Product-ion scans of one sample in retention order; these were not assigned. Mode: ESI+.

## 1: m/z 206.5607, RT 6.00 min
(77.0420 15.3)
(95.0517 27.2)
(105.0361 100.0)
(106.0435 5.7)
(117.0026 5.6)
(150.9868 15.6)
(160.9936 27.5)
(168.9984 11.8)
(179.0052 48.2)
(197.0153 80.9)

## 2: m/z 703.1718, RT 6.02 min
(149.0621 12.9)
(285.0693 4.5)
(297.1276 4.2)
(389.0519 16.7)
(390.0571 3.4)
(391.0494 5.5)
(407.0628 100.0)
(408.0664 21.7)
(409.0610 30.6)
(410.0642 4.7)

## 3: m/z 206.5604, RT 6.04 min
(77.0416 12.6)
(95.0505 15.7)
(105.0350 100.0)
(117.0033 14.2)
(150.9879 12.2)
(160.9948 21.3)
(168.9969 6.5)
(179.0035 46.1)
(197.0135 66.1)
(198.0224 6.5)

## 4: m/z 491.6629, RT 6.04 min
(105.0354 45.0)
(149.0621 68.9)
(215.0247 11.6)
(285.0685 10.5)
(334.1013 100.0)
(335.1050 12.5)
(371.0855 12.7)
(389.0958 9.3)
(475.1131 29.8)
(476.1165 9.0)

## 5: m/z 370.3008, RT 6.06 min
(85.0302 100.0)
(105.0357 5.4)
(107.0880 6.0)
(144.1051 9.1)
(149.0625 9.9)
(191.1825 11.7)
(209.1941 6.0)
(215.0274 5.1)
(311.2262 9.8)
(370.2993 40.8)

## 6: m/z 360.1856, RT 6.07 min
(85.0289 3.8)
(105.0355 54.7)
(106.0375 3.3)
(121.1077 3.1)
(149.0617 100.0)
(150.0640 11.3)
(163.0787 39.0)
(164.0814 5.5)

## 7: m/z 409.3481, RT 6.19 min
(81.0716 7.7)
(84.0829 82.2)
(101.1106 4.9)
(109.1015 6.5)
(129.1044 52.5)
(130.0885 100.0)
(131.0924 5.9)
(147.1145 55.4)
(148.1193 5.4)
(409.3474 47.4)

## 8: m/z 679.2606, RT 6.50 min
(337.1090 50.0)
(338.1118 11.9)
(353.1985 1.8)
(353.2694 2.4)
(363.2217 2.3)
(365.1414 100.0)
(366.1439 21.1)
(367.1469 2.8)
(391.0962 1.3)
(677.3852 1.2)

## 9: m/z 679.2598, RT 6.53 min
(184.0780 1.9)
(335.1920 1.4)
(337.1093 52.9)
(338.1138 9.4)
(353.2692 1.1)
(365.0526 1.4)
(365.1415 100.0)
(365.2734 1.1)
(366.1441 24.2)
(367.1485 3.0)

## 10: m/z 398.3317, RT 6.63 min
(85.0303 89.3)
(105.0363 11.8)
(144.1044 16.9)
(149.0632 16.3)
(197.0156 12.8)
(215.0287 19.8)
(237.2272 11.5)
(339.2577 20.1)
(340.2621 9.6)
(398.3332 100.0)

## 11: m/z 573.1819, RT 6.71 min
(149.0630 1.3)
(233.0826 4.9)
(234.0855 1.1)
(261.1127 3.5)
(337.1106 6.2)
(365.1405 13.0)
(366.1473 2.2)
(381.1013 3.3)
(451.1429 1.7)
(573.1822 100.0)

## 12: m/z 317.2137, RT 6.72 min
(105.0354 34.8)
(106.0399 1.7)
(147.1192 1.1)
(149.0622 100.0)
(150.0660 9.8)
(317.2150 1.3)

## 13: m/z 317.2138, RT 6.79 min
(95.0871 3.2)
(105.0358 42.2)
(106.0392 2.1)
(109.1026 2.6)
(133.1028 2.4)
(149.0624 100.0)
(150.0654 8.3)
(243.0947 7.4)
(261.1049 13.5)
(317.2143 7.4)

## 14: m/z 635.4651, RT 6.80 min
(261.1052 6.0)
(337.1105 5.9)
(337.2103 32.7)
(338.2138 6.5)
(339.1961 3.7)
(355.2211 100.0)
(356.2248 21.4)
(357.2237 2.6)
(373.2324 9.8)
(635.4629 6.2)

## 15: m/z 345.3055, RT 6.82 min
(95.0877 10.4)
(105.0354 100.0)
(106.0390 7.8)
(109.1033 10.0)
(133.1034 9.6)
(147.1193 8.3)
(163.0782 98.0)
(164.0815 10.8)
(245.2306 13.8)
(263.2417 8.1)

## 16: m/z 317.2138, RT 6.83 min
(105.0355 36.5)
(106.0399 2.0)
(109.1055 1.5)
(128.9860 1.7)
(149.0622 100.0)
(150.0658 8.9)
(151.0669 1.7)
(243.0955 1.9)
(261.1081 4.3)
(317.2128 1.3)

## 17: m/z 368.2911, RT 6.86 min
(105.0375 5.2)
(244.1064 5.5)
(365.1426 7.6)
(366.1451 79.2)
(368.2917 100.0)

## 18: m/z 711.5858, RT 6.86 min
(365.1417 58.7)
(366.1451 25.9)
(367.1490 4.5)
(367.2875 100.0)
(368.2909 22.3)
(369.2924 2.5)

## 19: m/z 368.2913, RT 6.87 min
(244.1045 9.2)
(365.1393 13.7)
(366.1443 100.0)
(368.2908 85.9)

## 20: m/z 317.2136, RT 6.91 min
(105.0355 41.1)
(106.0387 2.6)
(149.0325 3.7)
(149.0624 100.0)
(150.0652 10.5)

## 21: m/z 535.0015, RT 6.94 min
(89.0618 92.8)
(121.0672 75.5)
(133.0877 91.4)
(177.1145 45.9)
(291.2396 53.6)
(337.2079 77.6)
(355.2215 100.0)
(407.2080 51.5)
(495.2607 58.2)
(533.2931 85.8)

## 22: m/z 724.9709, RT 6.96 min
(89.0617 41.7)
(133.0887 100.0)
(144.0814 31.9)
(165.0941 26.4)
(166.0935 34.8)
(177.1149 61.8)
(188.1070 23.2)
(247.2106 76.2)
(291.2364 55.0)
(451.2399 29.2)

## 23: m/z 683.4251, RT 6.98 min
(89.0622 6.9)
(133.0884 11.5)
(247.2111 9.5)
(337.1105 10.5)
(338.1143 8.2)
(365.1431 15.5)
(366.1464 18.9)
(680.4143 8.3)
(680.9191 7.6)
(683.4229 100.0)

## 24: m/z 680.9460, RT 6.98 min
(89.0619 7.8)
(133.0890 15.1)
(144.0803 6.6)
(177.1150 7.8)
(247.2113 8.4)
(291.2362 4.6)
(337.1107 52.4)
(338.1143 12.1)
(365.1430 100.0)
(366.1461 19.3)

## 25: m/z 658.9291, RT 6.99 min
(89.0620 61.8)
(121.0671 32.9)
(133.0889 100.0)
(144.0804 44.7)
(147.0818 28.9)
(166.0938 31.1)
(177.1172 61.1)
(247.2106 91.1)
(291.2360 39.6)
(407.2104 28.0)

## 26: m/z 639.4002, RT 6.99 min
(89.0622 5.1)
(133.0889 9.0)
(144.0788 4.0)
(177.1160 7.0)
(247.2096 6.1)
(291.2394 4.5)
(636.3857 10.2)
(636.8895 10.3)
(637.3885 4.6)
(639.3968 100.0)

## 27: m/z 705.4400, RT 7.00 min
(89.0613 6.7)
(133.0891 10.1)
(177.1155 7.7)
(247.2109 5.1)
(365.1421 39.0)
(366.1512 8.1)
(407.0632 8.0)
(702.4327 8.3)
(702.9379 7.7)
(705.4357 100.0)

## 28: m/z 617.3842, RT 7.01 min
(89.0618 5.6)
(133.0885 6.6)
(247.2095 8.4)
(337.1103 6.1)
(477.9966 8.4)
(540.0151 20.0)
(558.0254 7.0)
(614.3734 12.2)
(614.8698 8.4)
(617.3806 100.0)

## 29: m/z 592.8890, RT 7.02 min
(89.0610 39.4)
(121.0674 29.9)
(133.0887 100.0)
(165.0924 18.3)
(177.1153 59.7)
(247.2100 73.4)
(291.2325 33.2)
(407.2099 25.7)
(451.2378 31.0)
(589.4061 17.7)

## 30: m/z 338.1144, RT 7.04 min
(105.0362 18.0)
(126.9730 15.4)
(128.9882 16.3)
(137.0626 20.3)
(149.0601 17.1)
(162.9938 29.6)
(275.1588 15.9)
(338.1136 100.0)

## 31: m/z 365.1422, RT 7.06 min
(105.0365 10.6)
(179.0069 8.5)
(243.1041 5.8)
(285.0729 4.5)
(365.1429 100.0)

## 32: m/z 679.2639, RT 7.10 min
(89.0625 2.5)
(133.0884 4.9)
(177.1152 2.6)
(184.0764 5.2)
(337.1108 54.5)
(338.1133 11.3)
(365.1425 100.0)
(366.1452 23.2)
(367.1457 2.3)
(677.4492 2.9)

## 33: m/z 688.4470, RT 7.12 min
(89.0621 8.2)
(133.0884 13.9)
(144.0809 4.1)
(166.0937 3.8)
(177.1158 5.6)
(333.1940 4.4)
(377.2188 2.3)
(685.4328 6.2)
(685.9416 4.0)
(688.4436 100.0)

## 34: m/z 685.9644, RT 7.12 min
(89.0622 63.0)
(133.0883 100.0)
(144.0806 34.6)
(166.0942 32.5)
(177.1158 57.2)
(188.1059 23.3)
(333.1944 25.1)
(377.2211 18.5)
(683.4421 82.3)
(684.4500 31.0)

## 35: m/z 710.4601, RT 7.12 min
(89.0620 9.1)
(133.0887 11.3)
(144.0805 5.8)
(166.0942 4.5)
(177.1153 5.4)
(365.1407 12.4)
(707.4485 4.5)
(707.5031 5.6)
(707.9483 4.0)
(710.4574 100.0)

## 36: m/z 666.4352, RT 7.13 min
(89.0620 7.1)
(133.0884 9.7)
(144.0807 4.0)
(177.1159 5.4)
(188.1062 3.0)
(333.1932 3.1)
(663.4188 7.3)
(663.4747 3.4)
(663.9268 4.1)
(666.4291 100.0)

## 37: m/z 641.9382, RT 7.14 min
(89.0620 69.4)
(133.0885 100.0)
(144.0798 27.8)
(166.0936 20.7)
(177.1159 57.8)
(289.1682 16.5)
(333.1947 28.9)
(377.2233 18.7)
(639.4167 52.7)
(640.4183 17.8)

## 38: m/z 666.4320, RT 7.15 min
(89.0618 7.2)
(133.0883 10.4)
(144.0806 4.9)
(177.1150 5.3)
(333.1941 3.2)
(663.4223 7.4)
(663.4764 8.5)
(663.9243 3.9)
(664.4797 4.1)
(666.4293 100.0)

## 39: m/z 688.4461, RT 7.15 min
(89.0614 5.1)
(133.0898 7.8)
(144.0792 5.2)
(177.1158 5.6)
(355.2006 4.6)
(357.2369 3.5)
(653.3488 7.4)
(685.4379 7.6)
(685.9383 3.6)
(688.4428 100.0)

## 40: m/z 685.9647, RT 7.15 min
(89.0623 66.1)
(133.0886 69.3)
(144.0788 23.2)
(166.0921 25.5)
(177.1160 47.2)
(345.2428 22.3)
(653.3455 26.0)
(683.4452 100.0)
(683.9236 24.5)
(684.4434 37.8)

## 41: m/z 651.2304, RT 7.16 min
(336.1818 3.7)
(337.1105 100.0)
(337.1878 7.4)
(338.1134 20.4)
(339.2276 4.7)
(353.2047 3.3)
(355.1982 24.2)
(357.2358 4.7)
(630.3854 2.5)
(649.4583 2.6)

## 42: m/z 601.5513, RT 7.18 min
(139.1145 11.2)
(149.1355 11.4)
(153.1303 12.6)
(163.1512 10.1)
(167.1465 10.6)
(247.2466 41.9)
(265.2576 75.9)
(266.2611 14.9)
(283.2683 100.0)
(284.2719 20.3)

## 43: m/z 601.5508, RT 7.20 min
(139.1143 12.8)
(149.1354 11.7)
(153.1303 14.4)
(163.1512 10.4)
(167.1464 11.2)
(247.2466 44.4)
(265.2575 73.6)
(266.2608 14.2)
(283.2684 100.0)
(284.2720 19.5)

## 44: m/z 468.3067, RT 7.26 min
(89.0622 25.5)
(133.0868 29.9)
(333.1912 9.4)
(339.2234 13.3)
(357.2369 10.7)
(375.2529 9.3)
(465.2975 40.8)
(465.7996 21.4)
(466.2998 12.9)
(468.3069 100.0)

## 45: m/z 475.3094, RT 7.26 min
(89.0624 11.8)
(103.0425 9.7)
(133.0903 10.3)
(177.1186 5.0)
(251.0839 7.5)
(339.2272 8.5)
(472.3012 21.6)
(472.8082 25.7)
(473.3516 85.5)
(475.3105 100.0)

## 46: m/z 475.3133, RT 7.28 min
(89.0612 11.7)
(105.0343 4.4)
(133.0858 7.2)
(233.0758 5.3)
(289.1661 7.6)
(339.2246 5.2)
(472.3072 22.6)
(472.8046 14.9)
(473.3524 75.6)
(475.3156 100.0)

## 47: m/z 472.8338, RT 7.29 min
(89.0627 22.2)
(103.0405 10.2)
(133.0897 6.9)
(177.1164 12.4)
(188.0691 12.2)
(207.0560 7.6)
(251.0833 7.2)
(261.1156 12.6)
(339.2251 9.3)
(470.3325 100.0)

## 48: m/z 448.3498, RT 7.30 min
(103.0566 3.2)
(120.0832 100.0)
(121.0865 8.2)
(131.0523 3.5)
(133.0900 2.2)
(149.0634 7.2)
(166.0894 78.8)
(167.0923 9.5)
(430.3413 2.4)
(445.3503 8.2)

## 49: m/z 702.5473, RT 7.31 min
(89.0618 35.3)
(103.0409 13.6)
(133.0886 100.0)
(177.1154 60.5)
(221.1412 13.5)
(271.2671 13.4)
(365.1447 35.7)
(407.0638 18.7)
(685.5168 24.8)
(702.5467 46.4)

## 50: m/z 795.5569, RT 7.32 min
(133.0880 0.9)
(177.1106 0.6)
(178.1207 0.6)
(792.6198 0.6)
(793.5461 0.5)
(795.5561 100.0)

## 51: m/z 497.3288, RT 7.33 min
(89.0618 6.3)
(133.0881 7.9)
(177.1158 4.2)
(251.0856 3.4)
(333.1950 3.5)
(357.2332 3.0)
(494.3161 18.6)
(494.8222 13.3)
(495.3226 6.2)
(497.3280 100.0)

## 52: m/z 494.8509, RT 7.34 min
(89.0628 53.4)
(133.0883 100.0)
(144.0806 35.6)
(177.1163 65.0)
(207.0589 32.7)
(221.1411 39.2)
(251.0897 34.4)
(333.1893 33.2)
(339.2272 37.4)
(357.2383 45.1)

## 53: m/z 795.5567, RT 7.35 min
(89.0594 0.7)
(133.0902 1.2)
(795.5569 100.0)

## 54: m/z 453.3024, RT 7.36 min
(89.0628 13.9)
(133.0897 11.9)
(166.0934 3.8)
(177.1149 11.1)
(251.0818 4.1)
(428.7775 5.0)
(450.2917 39.3)
(450.7957 22.3)
(451.2967 12.5)
(453.3019 100.0)

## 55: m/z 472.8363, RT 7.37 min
(85.1040 41.6)
(89.0619 73.0)
(105.0369 35.9)
(133.0872 100.0)
(144.0807 39.3)
(177.1172 28.5)
(333.1954 32.8)
(375.2050 32.8)
(377.2173 28.5)
(471.3275 39.9)

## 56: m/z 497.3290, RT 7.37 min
(89.0612 7.3)
(133.0887 9.1)
(177.1164 4.0)
(289.1686 3.3)
(340.2258 2.4)
(459.3058 3.2)
(494.3214 16.2)
(494.8216 12.0)
(495.3293 2.9)
(497.3291 100.0)

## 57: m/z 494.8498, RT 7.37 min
(89.0629 77.6)
(133.0888 100.0)
(166.0933 45.9)
(177.1160 74.1)
(207.0569 35.5)
(357.2421 62.5)
(371.2514 32.0)

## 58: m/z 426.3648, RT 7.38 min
(85.0308 91.7)
(105.0365 8.2)
(144.1044 23.8)
(165.0943 10.2)
(251.0851 5.8)
(265.2564 4.8)
(357.2352 5.4)
(367.2889 9.8)
(368.2931 4.9)
(426.3668 100.0)

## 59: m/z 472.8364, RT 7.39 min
(89.0627 100.0)
(133.0883 56.1)
(144.0817 46.1)
(177.1145 55.8)
(215.0223 29.2)
(333.1895 49.2)
(337.1091 36.1)
(375.2024 32.7)
(470.3519 31.6)
(471.3300 38.8)

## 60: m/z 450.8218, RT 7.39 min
(89.0623 100.0)
(120.0835 69.6)
(133.0885 87.4)
(166.0859 55.7)
(177.1140 32.9)
(207.0594 38.4)
(215.0279 49.4)
(277.0974 43.1)
(285.0719 45.2)
(321.1233 40.5)

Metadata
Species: Homo sapiens
MS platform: maXis
Preparation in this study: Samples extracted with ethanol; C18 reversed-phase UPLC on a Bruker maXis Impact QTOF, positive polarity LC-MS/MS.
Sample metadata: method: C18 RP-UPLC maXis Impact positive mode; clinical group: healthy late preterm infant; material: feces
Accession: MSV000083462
